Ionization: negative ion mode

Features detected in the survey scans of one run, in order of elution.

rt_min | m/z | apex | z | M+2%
14.33 | 137.010 | 1.7e1 | - | -
14.33 | 195.817 | 1.1e1 | - | -
14.33 | 353.196 | 1.6e1 | - | -
14.34 | 216.854 | 1.6e1 | - | -
14.34 | 263.172 | 1.0e1 | - | -
14.36 | 172.831 | 3.7e1 | - | -
14.36 | 311.170 | 1.2e1 | - | -
14.36 | 118.900 | 1.0e1 | - | -
14.37 | 926.211 | 1.2e1 | - | -
14.37 | 161.867 | 1.2e1 | - | -
14.37 | 557.312 | 7.1e0 | - | -
14.38 | 405.272 | 4.1e1 | - | -
14.38 | 485.290 | 4.2e1 | - | -
14.38 | 168.838 | 3.6e1 | - | -
14.38 | 197.814 | 1.2e1 | - | -
14.39 | 200.857 | 2.9e1 | - | -
14.39 | 271.238 | 5.1e0 | - | -
14.40 | 170.835 | 3.7e1 | - | -
14.41 | 137.006 | 2.5e1 | - | -
14.41 | 174.827 | 1.4e1 | - | -
14.41 | 406.271 | 1.4e1 | - | -
14.41 | 127.867 | 5.1e0 | - | -
14.42 | 117.927 | 4.5e1 | - | -
14.44 | 114.932 | 1.5e1 | - | -
14.44 | 485.275 | 3.7e1 | - | -
14.44 | 102.936 | 1.6e1 | - | -
14.45 | 170.832 | 4.2e1 | - | -
14.45 | 113.926 | 1.8e1 | - | -
14.45 | 118.904 | 1.0e1 | - | -
14.45 | 135.902 | 8.1e0 | - | -
14.45 | 183.013 | 8.1e0 | - | -
14.46 | 199.851 | 3.3e1 | - | -
14.49 | 405.273 | 3.0e1 | - | -
14.49 | 168.836 | 2.0e1 | - | -
14.49 | 174.864 | 1.9e1 | - | -
14.49 | 180.858 | 1.3e1 | - | -
14.50 | 144.925 | 3.3e1 | - | -
14.50 | 138.890 | 6.1e0 | - | -
14.50 | 494.104 | 6.1e0 | - | -
14.51 | 114.935 | 2.5e1 | - | -
